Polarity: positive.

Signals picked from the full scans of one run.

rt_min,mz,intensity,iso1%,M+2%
18.56,169.978,3.0e0,-,-
18.57,146.941,1.8e1,-,-
18.57,114.070,6.1e0,-,-
18.57,244.885,5.9e0,-,-
18.58,115.967,1.4e1,-,-
18.58,131.971,7.4e0,-,-
18.58,280.882,3.0e0,-,-
18.60,163.940,1.7e1,-,-
18.60,193.931,9.1e0,-,-
18.62,453.792,1.7e1,-,-
18.63,139.964,3.6e1,-,-
18.64,184.975,1.5e1,-,-
18.64,406.761,3.0e0,-,-
18.65,115.967,1.0e1,-,-
18.65,101.966,9.7e0,-,-
18.65,131.976,7.1e0,-,-
18.65,100.932,1.2e1,-,-
18.65,163.936,1.1e1,-,-
18.65,334.864,4.1e0,-,-
18.68,111.035,5.5e0,-,-
18.68,183.955,4.1e0,-,-
18.69,114.970,1.7e1,-,-
18.71,137.965,1.1e1,-,-
18.71,106.994,4.1e0,-,-
18.71,101.961,3.0e0,-,-
18.72,258.891,3.6e1,-,-
18.72,146.941,2.3e1,-,-
18.72,115.962,7.1e0,-,-
18.72,148.972,2.0e0,-,-
18.73,140.996,1.3e1,-,-
18.73,100.962,3.0e0,-,-
18.74,159.967,2.5e1,-,-
18.74,114.967,2.1e1,-,-
18.74,139.030,4.1e0,-,-
18.75,111.023,5.1e0,-,-
18.75,293.843,3.0e0,-,-
18.76,154.963,9.1e0,-,-
18.76,525.722,3.0e0,-,-
18.76,102.013,5.1e0,-,-
18.76,414.745,3.0e0,-,-
18.76,147.051,3.0e0,-,-
18.77,246.867,1.8e1,-,-
18.78,171.989,4.1e0,-,-
18.79,100.933,1.7e1,-,-
18.80,146.937,2.6e1,-,-
18.81,149.953,6.1e0,-,-
18.82,258.883,2.7e1,-,-
18.82,159.966,2.1e1,-,-
18.83,103.967,4.1e0,-,-
18.85,135.946,2.6e1,-,-
18.86,146.940,2.4e1,-,-
18.86,156.976,1.0e1,-,-
18.86,184.986,8.1e0,-,-
18.87,163.942,2.1e1,-,-
18.87,100.930,1.0e1,-,-
18.87,112.964,1.0e1,-,-
18.87,117.937,3.5e1,-,-
18.88,263.870,1.5e1,-,-
18.88,116.945,4.1e0,-,-
18.89,143.964,3.4e1,-,-
18.90,101.965,7.1e0,-,-
18.91,106.991,4.3e0,-,-
18.92,142.959,2.5e1,-,-
18.92,246.866,1.8e1,-,-
18.93,275.880,7.1e0,-,-
18.93,179.073,5.1e0,-,-
18.93,114.970,1.4e1,-,-
18.94,139.966,2.5e1,-,-
18.95,186.961,3.9e1,-,-
18.95,135.948,3.2e1,9,-
18.97,161.965,9.1e0,-,-
18.98,142.965,2.4e1,-,-
18.98,140.993,8.1e0,-,-
18.98,245.888,2.0e0,-,-
18.98,246.856,1.4e1,-,-
18.98,420.799,6.1e0,-,-
18.98,102.946,3.0e0,-,-
18.99,100.952,5.5e0,-,-
19.00,263.867,1.9e1,-,-
19.01,149.951,7.7e0,-,-
19.01,136.959,5.1e0,-,-
19.01,124.951,3.0e0,-,-
19.03,107.951,1.3e1,-,-
19.03,111.969,4.1e0,-,-
19.03,153.959,2.0e0,-,-
19.05,186.958,2.9e1,-,-
19.06,142.961,1.7e1,-,-
19.06,114.968,1.7e1,-,-
19.06,116.959,5.1e0,-,-
19.07,112.955,6.1e0,-,-
19.08,184.988,1.2e1,-,-
19.09,163.942,2.5e1,-,-
19.09,409.770,5.1e0,-,-
19.11,258.890,2.1e1,-,-
19.12,182.967,1.2e1,-,-
19.13,163.946,1.9e1,-,-
19.13,143.003,4.1e0,-,-
19.13,371.322,3.0e0,-,-
19.14,107.954,1.4e1,-,-
19.14,137.968,6.1e0,-,-
